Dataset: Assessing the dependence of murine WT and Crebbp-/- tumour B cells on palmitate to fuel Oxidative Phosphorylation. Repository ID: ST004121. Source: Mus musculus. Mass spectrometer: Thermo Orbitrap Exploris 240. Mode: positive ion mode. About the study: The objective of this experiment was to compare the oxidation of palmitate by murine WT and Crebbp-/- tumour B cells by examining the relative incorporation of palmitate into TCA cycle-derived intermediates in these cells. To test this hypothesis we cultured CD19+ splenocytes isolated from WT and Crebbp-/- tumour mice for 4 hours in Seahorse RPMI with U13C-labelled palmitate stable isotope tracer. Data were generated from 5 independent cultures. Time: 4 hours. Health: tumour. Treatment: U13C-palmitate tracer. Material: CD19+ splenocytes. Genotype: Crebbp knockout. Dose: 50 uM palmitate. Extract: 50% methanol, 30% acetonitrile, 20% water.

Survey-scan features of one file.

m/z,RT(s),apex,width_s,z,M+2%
225.054,468,1.7e5,13,-,-
499.144,468,1.2e5,6,-,-
353.075,468,9.1e4,8,-,-
436.142,468,8.4e4,10,-,-
304.103,468,7.3e4,10,-,-
428.654,468,7.2e4,5,-,-
505.149,468,6.6e4,6,-,-
521.126,468,6.5e4,6,-,-
316.055,468,6.2e4,7,-,-
242.158,468,6.0e4,6,-,-
199.133,468,6.0e4,32,-,-
239.200,468,5.4e4,21,-,-
151.048,469,2.9e5,11,-,-
215.094,469,2.7e5,8,-,-
315.115,469,2.5e5,7,-,-
152.093,469,2.4e5,8,-,-
526.203,469,1.9e5,7,1,-
337.097,469,1.5e5,6,-,-
388.129,469,1.2e5,6,-,-
206.102,469,1.1e5,10,-,-
132.102,469,9.2e4,41,-,-
548.185,469,8.9e4,8,-,-
529.287,469,8.5e4,11,-,-
483.166,469,7.1e4,6,-,-
493.107,469,6.9e4,8,-,-
377.138,469,6.8e4,10,-,-
380.146,470,7.8e5,11,1,-
315.128,470,7.8e5,8,1,-
293.146,470,7.5e5,8,1,-
185.032,470,4.2e5,9,-,-
477.162,470,4.0e5,6,-,-
461.184,470,2.8e5,6,-,-
171.076,470,2.2e5,11,-,-
666.133,470,1.6e5,9,-,-
151.090,470,1.3e5,6,-,-
96.064,470,1.1e5,95,-,-
359.162,470,8.5e4,9,-,-
527.143,470,8.0e4,7,-,-
143.081,470,7.6e4,10,-,-
229.199,470,7.2e4,11,-,-
